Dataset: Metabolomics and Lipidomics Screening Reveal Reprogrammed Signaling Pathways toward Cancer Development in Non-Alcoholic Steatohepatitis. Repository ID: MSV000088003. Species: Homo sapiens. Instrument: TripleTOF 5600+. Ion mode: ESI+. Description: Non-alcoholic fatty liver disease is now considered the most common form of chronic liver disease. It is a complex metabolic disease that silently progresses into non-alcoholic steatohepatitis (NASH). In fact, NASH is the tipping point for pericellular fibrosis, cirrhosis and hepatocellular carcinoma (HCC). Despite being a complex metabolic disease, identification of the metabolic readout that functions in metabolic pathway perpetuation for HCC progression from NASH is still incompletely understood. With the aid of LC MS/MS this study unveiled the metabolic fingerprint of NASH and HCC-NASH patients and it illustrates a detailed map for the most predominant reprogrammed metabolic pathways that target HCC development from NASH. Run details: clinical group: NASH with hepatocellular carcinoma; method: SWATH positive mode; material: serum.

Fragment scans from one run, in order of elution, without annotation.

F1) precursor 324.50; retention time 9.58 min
mz,height
112.896,276
172.117,171
187.091,227
197.927,197
199.124,189
201.109,208
213.100,194
227.116,542
228.103,188
255.112,624
256.101,180
273.120,999
274.116,369
301.129,360
302.109,205
315.133,892
316.138,182
317.111,352

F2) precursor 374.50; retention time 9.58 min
mz,height
73.045,231
112.895,160
133.087,169
147.069,179
149.024,962
267.002,390
341.099,170
351.116,140
354.231,143
355.072,999
356.072,370
357.156,149
360.236,134
365.160,255
369.135,145
371.104,427
371.222,177
372.105,234

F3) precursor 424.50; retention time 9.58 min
mz,height
89.061,629
112.896,398
133.089,911
149.025,565
177.115,424
185.124,400
207.035,402
221.084,367
295.110,999
319.163,480
385.167,406
401.206,540
407.178,450
409.185,677
411.191,484
415.264,877
419.227,583
421.222,736

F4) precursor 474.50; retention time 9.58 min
mz,height
89.060,559
133.087,859
147.067,313
177.114,477
221.085,360
341.021,999
342.023,345
429.091,554
430.096,302
445.124,960
446.125,424
447.122,314
451.939,256
453.218,330
458.284,282
459.285,307
462.152,313
472.288,272

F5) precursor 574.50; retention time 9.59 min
mz,height
89.057,187
133.086,386
177.111,252
221.082,110
301.122,128
543.307,122
545.314,188
553.260,301
553.315,165
561.489,117
562.348,183
564.365,233
565.348,146
567.285,443
569.295,999
570.295,393
571.295,109
572.291,209

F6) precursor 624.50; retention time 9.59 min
mz,height
120.080,117
133.085,215
166.086,175
177.112,116
221.084,132
355.069,318
356.072,136
589.343,132
601.268,252
606.370,180
610.184,492
611.181,310
611.340,140
612.189,209
613.321,999
614.326,400
615.325,192
620.378,166

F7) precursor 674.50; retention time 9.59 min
mz,height
133.085,667
177.112,542
650.394,421
650.902,464
651.398,426
652.404,500
655.350,422
657.356,499
660.859,316
661.360,268
663.894,547
664.388,488
665.242,322
669.305,327
671.329,745
671.830,322
672.413,999
672.914,731

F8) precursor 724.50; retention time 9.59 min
mz,height
701.393,271
704.884,352
705.394,352
707.932,214
708.426,288
713.340,308
715.357,999
715.856,554
716.363,263
716.438,324
716.863,173
716.941,324
717.369,574
717.445,172
718.270,176
718.369,301
719.397,267
720.384,191

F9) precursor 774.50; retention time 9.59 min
mz,height
754.438,375
757.368,654
758.233,654
759.231,374
759.380,912
760.226,354
760.382,461
761.395,999
762.413,601
763.423,697
765.983,313
766.478,312
767.463,335
769.977,377
770.419,473
771.457,430
771.881,377
772.279,335

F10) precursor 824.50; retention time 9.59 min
mz,height
801.247,444
801.390,999
801.484,480
802.467,428
802.717,587
804.406,461
805.400,430
805.440,393
806.436,750
807.465,927
810.502,626
811.891,699
813.506,825
814.749,665
817.385,576
819.503,486
821.512,521
824.490,795

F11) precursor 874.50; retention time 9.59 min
mz,height
851.084,531
853.027,999
853.276,745
853.524,790
853.785,387
854.512,742
857.295,505
858.263,478
859.033,415
859.266,445
865.291,416
865.539,701
868.305,405
868.510,692
870.054,527
870.299,405
871.538,375
872.539,648

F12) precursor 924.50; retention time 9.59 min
mz,height
904.815,695
905.058,585
907.811,557
908.068,492
908.563,491
908.816,762
909.074,999
909.305,555
909.564,475
910.068,476
912.316,604
912.543,558
912.786,494
915.276,765
916.571,798
917.537,477
918.788,509
922.026,462

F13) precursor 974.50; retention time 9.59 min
mz,height
918.149,476
951.270,546
951.817,507
953.580,631
955.595,428
956.587,999
958.335,446
958.572,982
960.595,796
960.836,675
961.547,491
964.096,572
964.348,491
964.599,736
970.148,431
971.082,449
971.380,530
972.292,431

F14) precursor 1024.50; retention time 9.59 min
mz,height
1000.588,364
1001.608,403
1002.628,274
1003.366,311
1005.986,496
1006.490,746
1007.009,807
1009.585,260
1012.893,338
1015.114,236
1015.281,248
1015.397,289
1016.254,288
1017.579,339
1018.616,287
1019.866,446
1021.519,999
1022.531,472

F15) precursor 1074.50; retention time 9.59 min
mz,height
1052.310,509
1052.623,341
1053.415,667
1054.424,530
1057.362,597
1059.386,409
1060.589,461
1062.658,342
1062.896,444
1063.433,341
1064.620,478
1064.878,342
1065.434,463
1065.537,999
1066.544,550
1067.411,654
1067.553,998
1068.631,342

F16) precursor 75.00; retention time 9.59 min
mz,height
52.022,21
53.001,56
53.039,21
56.047,29
58.064,37
59.050,999
60.046,27
60.057,22
60.080,30
61.037,106
65.038,54
67.051,23
69.043,259

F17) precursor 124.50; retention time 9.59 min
mz,height
55.054,78
58.064,710
59.047,179
59.071,235
65.037,190
67.054,61
70.065,58
72.081,93
73.064,152
91.054,73
108.075,91
111.078,95
118.085,999
119.085,129
120.077,63
121.029,105
121.086,79
122.097,85

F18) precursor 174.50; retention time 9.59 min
mz,height
65.038,300
73.063,480
84.957,305
105.069,353
107.048,427
117.060,439
118.087,386
131.075,671
133.065,572
133.099,286
135.043,956
135.104,355
139.078,329
149.023,999
150.033,455
161.101,441
163.037,423
163.119,359

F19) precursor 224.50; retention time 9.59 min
mz,height
59.048,146
73.064,742
91.053,206
93.067,193
131.106,390
133.093,138
149.022,704
158.027,165
159.065,306
160.079,139
165.054,201
173.081,165
177.128,135
188.069,215
205.157,999
207.159,535
217.107,308
220.180,459

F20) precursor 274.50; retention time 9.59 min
mz,height
57.069,23
59.055,22
93.031,21
112.894,20
121.026,52
133.095,23
149.022,999
150.026,106
177.094,20
191.177,21
193.090,20
203.105,22
205.085,111
206.089,30
251.194,44
252.157,21
270.284,24

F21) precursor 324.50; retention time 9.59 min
mz,height
112.893,362
185.088,281
201.107,327
227.120,391
228.110,347
255.114,645
273.128,706
274.109,324
275.145,284
287.134,312
293.182,256
301.122,771
302.112,451
305.107,301
307.101,252
315.132,999
316.141,390
317.109,472

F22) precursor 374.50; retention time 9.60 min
mz,height
112.895,204
133.084,265
149.022,999
177.106,163
266.999,569
333.129,166
341.106,169
343.122,197
355.067,681
356.067,210
357.064,245
361.201,188
368.116,162
369.115,175
371.094,280
371.229,214
371.325,161
372.102,191

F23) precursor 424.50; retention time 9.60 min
mz,height
89.059,978
112.895,568
131.080,430
133.084,893
147.068,475
149.024,766
157.081,396
177.112,737
207.032,999
221.082,795
223.067,461
281.052,407
295.105,564
331.169,473
341.016,622
406.228,394
415.262,608
421.214,596

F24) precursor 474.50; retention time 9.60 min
mz,height
89.060,759
133.087,999
147.067,346
175.108,197
177.113,459
207.037,234
283.180,197
341.020,880
342.022,239
343.014,322
369.124,184
429.087,564
445.124,453
446.122,256
447.121,221
453.212,435
459.284,186
462.160,182

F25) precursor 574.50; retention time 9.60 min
mz,height
89.058,150
133.084,320
177.111,194
239.157,121
543.304,116
545.315,276
552.235,134
553.276,377
554.276,192
555.265,206
559.470,140
562.338,276
564.357,277
567.282,177
568.289,159
569.284,999
570.300,255
571.305,192

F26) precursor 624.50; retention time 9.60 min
mz,height
133.086,216
166.086,105
177.112,114
355.070,317
356.070,105
601.261,214
606.373,177
608.391,155
610.186,481
611.188,334
611.347,108
612.183,195
613.184,119
613.321,999
614.320,343
615.321,199
620.249,103
620.378,187

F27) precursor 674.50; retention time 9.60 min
mz,height
89.060,498
133.087,972
177.112,579
641.881,411
642.386,496
650.398,467
650.901,639
652.399,718
655.385,495
657.348,919
658.349,475
663.899,959
664.396,655
669.309,480
671.324,932
672.334,388
672.412,999
672.916,770

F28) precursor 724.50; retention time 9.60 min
mz,height
133.086,260
696.382,296
699.776,212
701.332,241
704.893,454
705.386,336
706.391,329
707.926,278
708.417,363
713.349,309
715.357,999
715.855,430
716.362,328
716.439,692
716.947,488
717.365,701
718.254,236
718.380,233

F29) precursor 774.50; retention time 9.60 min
mz,height
751.396,429
752.450,677
757.361,843
758.220,821
759.231,797
759.381,892
760.216,375
760.371,457
761.230,492
761.385,999
761.452,422
762.218,352
762.388,552
762.898,420
764.362,374
765.448,377
772.079,355
772.452,626

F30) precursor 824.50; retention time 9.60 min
mz,height
801.374,999
801.465,580
802.687,409
805.417,825
805.902,333
808.487,426
809.325,414
810.161,436
811.352,402
812.485,349
812.894,412
814.497,401
816.300,363
816.713,325
820.745,508
821.349,337
821.755,378
824.493,624

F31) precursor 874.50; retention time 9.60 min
mz,height
851.764,541
853.292,860
853.525,598
853.777,619
854.032,706
854.330,767
856.520,636
856.653,523
858.774,543
859.513,541
863.313,526
866.297,672
866.532,528
868.514,737
869.529,659
870.530,736
872.530,999
874.504,600

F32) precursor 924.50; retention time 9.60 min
mz,height
886.239,440
904.068,469
904.567,420
905.420,432
907.515,506
908.552,576
908.817,970
909.065,943
909.312,997
911.797,445
912.546,562
913.549,716
916.323,433
916.559,999
917.567,460
918.559,692
919.321,627
922.320,615

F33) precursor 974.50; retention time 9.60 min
mz,height
936.136,638
951.064,551
952.406,781
956.556,789
957.261,787
957.579,718
957.841,534
958.581,719
959.371,744
960.605,813
961.585,673
964.106,838
964.343,999
964.581,930
965.764,879
967.577,648
967.831,557
968.142,535

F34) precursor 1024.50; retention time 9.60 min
mz,height
991.352,244
1001.587,303
1003.312,290
1004.624,292
1005.576,374
1006.038,327
1006.489,702
1007.830,302
1009.333,211
1010.549,257
1011.574,294
1018.615,246
1018.849,280
1019.533,234
1019.890,305
1020.396,223
1021.516,999
1022.506,354

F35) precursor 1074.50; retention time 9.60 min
mz,height
112.892,259
889.352,284
1038.862,245
1049.305,307
1053.400,528
1057.337,278
1058.331,247
1059.612,587
1060.266,280
1060.624,341
1062.539,278
1065.527,999
1066.541,608
1067.115,248
1067.540,342
1070.231,217
1070.635,485
1072.615,468

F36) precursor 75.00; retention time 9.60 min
mz,height
53.002,89
53.037,62
55.052,45
57.033,32
59.051,999
60.047,53
60.078,41
61.028,87
65.039,31
69.044,231
70.066,38
72.081,39
73.067,39

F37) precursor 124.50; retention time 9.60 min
mz,height
58.066,558
59.049,276
59.072,148
65.039,138
67.054,55
72.081,119
73.065,168
77.040,55
79.054,60
91.055,100
93.057,60
100.074,73
108.077,58
109.012,59
114.090,210
118.086,999
119.085,53
121.029,156

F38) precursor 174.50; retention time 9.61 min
mz,height
73.065,270
84.960,253
91.054,372
105.071,295
107.049,333
117.056,312
118.085,416
130.063,483
135.047,579
135.106,462
149.025,999
150.026,251
156.083,308
162.112,392
163.041,437
170.097,303
171.108,383
172.113,359

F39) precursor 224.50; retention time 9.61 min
mz,height
73.064,997
91.055,266
93.071,238
131.107,390
145.101,268
149.022,982
159.065,317
161.096,235
165.053,450
177.052,207
177.125,193
188.070,433
205.158,999
207.159,478
208.163,203
217.107,470
219.175,209
220.180,471

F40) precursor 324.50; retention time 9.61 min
mz,height
112.895,391
174.990,304
197.928,376
227.117,271
241.101,241
255.113,655
256.097,369
273.126,952
274.122,280
287.126,254
299.138,344
301.118,593
302.106,400
307.195,238
314.187,407
315.137,999
317.118,586
321.133,278

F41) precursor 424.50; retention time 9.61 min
mz,height
89.059,542
114.891,339
133.086,999
149.025,509
177.111,532
185.115,543
207.032,696
221.081,471
239.154,424
281.048,599
295.102,600
296.095,401
299.143,373
341.024,400
409.189,488
415.258,337
416.260,458
421.217,988

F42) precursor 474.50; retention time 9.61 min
mz,height
133.087,809
147.066,331
177.114,254
221.085,534
281.052,257
295.104,231
341.021,993
342.022,444
429.086,744
431.087,272
445.118,999
446.123,284
447.127,260
451.196,246
453.210,246
459.287,424
463.273,273
465.232,298

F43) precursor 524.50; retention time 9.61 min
mz,height
89.061,236
133.086,346
147.064,239
177.113,223
281.051,999
282.054,267
283.049,215
415.036,290
501.282,206
503.111,371
503.313,178
504.102,263
504.311,164
509.299,165
514.281,170
519.146,419
520.146,224
520.327,172

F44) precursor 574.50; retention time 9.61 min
mz,height
89.058,166
133.084,340
177.112,212
545.314,337
553.266,386
553.320,242
554.269,213
555.267,212
559.305,174
560.316,301
562.341,255
564.364,373
565.355,197
567.288,391
568.296,244
569.291,999
570.313,314
571.285,321

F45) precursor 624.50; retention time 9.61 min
mz,height
133.086,147
166.087,135
177.112,97
355.072,390
601.268,214
602.269,154
610.186,405
611.189,270
611.338,110
612.187,222
613.197,105
613.323,999
614.325,227
615.328,147
619.390,130
619.755,116
620.253,101
620.378,111

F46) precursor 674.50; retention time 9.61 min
mz,height
89.060,318
133.086,664
177.110,516
642.381,479
650.395,448
650.894,449
651.399,329
652.373,346
655.355,291
657.349,999
658.351,275
660.864,293
663.896,591
664.392,534
671.323,679
671.824,501
672.408,867
672.912,672

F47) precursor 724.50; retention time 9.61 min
mz,height
133.087,248
696.397,261
701.400,307
703.371,258
704.885,458
705.389,308
705.881,269
707.924,379
708.422,597
713.339,270
715.347,999
715.855,581
716.359,384
716.434,667
716.940,652
717.365,574
717.433,306
718.388,401

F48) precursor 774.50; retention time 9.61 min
mz,height
751.927,427
755.263,522
757.067,368
757.369,999
758.232,739
759.224,655
759.375,417
760.376,442
760.457,404
760.958,381
761.237,571
761.397,811
762.400,562
763.412,466
766.991,502
767.833,370
769.270,372
772.448,454

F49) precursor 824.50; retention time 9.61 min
mz,height
796.734,278
801.381,480
803.270,279
803.396,351
803.742,281
804.688,363
805.415,999
806.438,340
808.493,400
809.987,283
812.300,328
814.499,318
815.262,283
818.325,282
821.286,392
821.527,272
821.742,380
824.495,524

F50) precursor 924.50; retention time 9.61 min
mz,height
890.739,351
896.547,364
901.305,353
902.320,538
904.812,388
905.343,412
908.551,689
908.813,999
909.059,825
909.314,817
909.565,378
912.298,529
912.550,540
913.549,541
914.568,450
916.564,877
918.060,357
922.542,404

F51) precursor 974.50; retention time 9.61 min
mz,height
940.350,477
946.319,999
951.843,654
953.845,931
956.570,865
957.346,570
958.352,606
960.087,586
960.568,762
961.334,674
964.353,626
964.595,923
964.841,677
965.108,592
965.543,506
970.288,623
971.095,523
971.369,679

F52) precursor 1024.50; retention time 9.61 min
mz,height
997.249,268
997.865,268
1000.594,377
1001.669,457
1003.819,296
1004.633,352
1005.596,393
1005.982,393
1006.503,626
1013.636,353
1015.402,325
1015.870,340
1017.609,409
1018.595,286
1020.135,327
1021.514,999
1022.505,451
1022.567,300

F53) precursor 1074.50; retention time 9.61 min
mz,height
1043.401,486
1051.618,511
1053.409,814
1054.421,510
1055.875,646
1058.612,465
1059.157,627
1059.399,764
1060.612,835
1061.035,999
1064.645,679
1065.168,820
1065.551,793
1066.550,911
1067.539,608
1068.520,585
1069.465,468
1069.635,512

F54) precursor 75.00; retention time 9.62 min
mz,height
53.002,106
53.039,60
55.052,27
58.036,69
58.868,65
59.052,999
60.043,25
60.061,46
60.082,117
61.036,121
65.039,40
68.051,22
69.045,179
70.048,23
70.066,57
72.043,23
72.080,112
73.064,23

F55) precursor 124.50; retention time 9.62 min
mz,height
58.066,650
59.050,235
59.072,295
65.039,184
67.054,73
72.081,133
73.065,148
77.041,101
84.959,106
91.056,88
107.071,72
108.081,76
109.014,73
114.094,93
115.072,85
118.087,999
119.090,106
121.032,169

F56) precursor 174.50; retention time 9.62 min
mz,height
67.055,440
73.065,568
77.038,386
84.959,744
91.053,506
93.064,379
107.049,613
107.085,357
117.056,404
118.086,394
121.027,380
133.064,531
135.046,999
135.103,635
149.024,917
155.070,443
162.115,354
170.097,512

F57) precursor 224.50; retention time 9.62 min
mz,height
73.064,999
91.053,246
93.069,284
129.066,256
131.105,204
145.103,227
149.022,964
158.027,219
159.066,258
165.055,501
177.056,205
188.068,206
205.158,878
207.161,497
217.105,403
219.170,248
220.182,228
222.110,213

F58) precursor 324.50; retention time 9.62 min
mz,height
112.897,420
149.024,262
197.928,245
227.117,350
228.101,237
255.113,804
256.117,270
272.106,240
273.125,999
274.120,366
287.109,353
301.129,595
302.105,665
305.125,313
315.137,876
317.114,321
318.118,248
322.248,229

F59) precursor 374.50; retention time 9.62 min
mz,height
73.046,203
112.897,222
133.083,171
149.025,942
199.922,185
261.174,152
266.999,462
327.094,170
354.144,158
355.067,999
356.073,363
357.074,267
357.204,255
360.226,198
362.188,159
365.159,365
371.104,480
372.102,214

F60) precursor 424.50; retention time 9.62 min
mz,height
89.059,734
112.894,444
133.082,965
135.103,338
149.023,732
177.110,455
207.031,792
221.083,594
295.104,730
409.181,623
409.271,334
412.242,386
413.242,370
415.247,999
416.231,507
419.308,338
421.197,699
422.212,374

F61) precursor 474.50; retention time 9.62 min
mz,height
89.058,456
133.084,852
147.063,398
177.111,324
207.031,301
221.084,432
341.017,999
342.020,299
343.015,256
369.119,208
429.088,515
430.090,291
445.121,721
446.122,328
447.118,292
453.214,320
459.273,241
472.278,268

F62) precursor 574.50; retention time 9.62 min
mz,height
89.059,142
133.085,327
301.120,133
543.298,150
545.319,203
552.263,118
553.257,315
553.319,377
555.251,119
559.320,131
560.333,119
562.340,169
564.358,294
567.275,419
568.278,141
569.290,999
570.302,174
571.296,132

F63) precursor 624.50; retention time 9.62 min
mz,height
133.086,206
355.073,407
589.347,222
601.267,404
602.269,209
606.364,387
608.382,188
610.186,793
611.184,420
611.350,186
612.190,331
613.322,999
614.322,456
615.325,235
619.393,326
619.753,218
620.244,198
620.388,185

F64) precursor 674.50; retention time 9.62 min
mz,height
89.059,226
133.086,467
177.111,256
633.370,168
642.388,203
650.397,265
650.898,220
655.370,335
657.349,999
658.346,236
660.866,156
663.896,337
664.395,314
666.391,165
669.311,230
671.325,411
672.404,814
672.907,412

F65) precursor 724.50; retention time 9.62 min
mz,height
133.086,360
696.371,245
698.804,386
699.282,280
699.782,246
701.292,257
704.882,412
705.387,629
707.926,595
708.421,478
713.360,283
715.346,774
715.848,391
716.356,417
716.431,999
716.933,756
717.351,482
718.377,421

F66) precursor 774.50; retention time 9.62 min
mz,height
751.268,437
752.456,633
756.354,649
757.265,497
757.349,719
758.216,665
759.232,818
759.383,443
760.231,443
760.387,526
760.975,582
761.389,999
762.400,777
766.468,512
768.456,654
770.232,599
771.480,558
771.918,460

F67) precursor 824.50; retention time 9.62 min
mz,height
801.404,839
801.485,628
802.395,722
803.381,647
804.508,573
805.422,992
807.246,648
807.891,626
808.497,611
809.233,533
810.074,912
811.277,728
812.368,629
816.502,999
816.712,539
821.021,869
821.283,637
822.492,616

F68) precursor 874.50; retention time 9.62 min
mz,height
646.466,578
852.501,751
853.281,915
853.527,999
853.770,646
855.771,560
856.530,668
857.284,624
857.502,644
858.028,580
858.298,585
861.422,795
863.511,545
866.513,986
867.546,547
868.514,757
869.533,984
872.545,947

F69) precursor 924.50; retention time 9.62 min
mz,height
898.298,542
903.390,489
904.561,602
904.797,531
905.552,587
907.532,461
908.288,449
908.562,615
908.812,505
909.065,617
909.320,575
912.542,929
914.046,506
914.738,492
916.571,999
917.547,578
918.290,619
919.302,466

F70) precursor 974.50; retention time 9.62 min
mz,height
951.493,752
956.548,573
957.344,663
957.578,999
958.351,720
958.586,702
959.593,628
960.603,817
961.615,761
962.597,668
964.342,740
964.593,835
964.851,557
965.109,892
967.454,702
971.596,596
972.113,556
972.370,559

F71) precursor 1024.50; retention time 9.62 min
mz,height
995.296,445
998.856,503
1001.587,616
1002.593,391
1003.135,594
1004.624,802
1005.384,653
1005.631,445
1005.980,654
1006.485,597
1006.537,448
1006.683,467
1008.046,447
1008.359,594
1015.841,524
1019.843,412
1021.519,791
1022.537,999

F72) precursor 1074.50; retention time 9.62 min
mz,height
888.341,599
1048.254,471
1052.379,577
1053.434,755
1053.633,420
1054.392,523
1055.465,626
1056.556,525
1057.883,526
1058.048,421
1058.336,631
1060.438,421
1063.555,603
1065.531,654
1065.888,419
1066.571,999
1067.557,577
1069.467,473

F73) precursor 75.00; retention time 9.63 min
mz,height
51.024,49
53.003,80
53.038,53
55.054,61
56.049,44
58.029,31
58.064,25
59.054,999
60.050,62
60.080,131
61.030,64
65.040,44
69.045,194
70.044,23
70.066,34
72.045,62
72.934,31
73.058,35

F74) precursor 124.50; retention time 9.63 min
mz,height
55.054,92
58.064,695
59.049,147
59.073,201
65.037,150
67.052,46
72.080,75
73.065,125
77.038,79
79.060,44
84.959,66
89.060,45
91.055,78
109.009,75
114.092,45
118.087,999
121.030,187
122.095,61
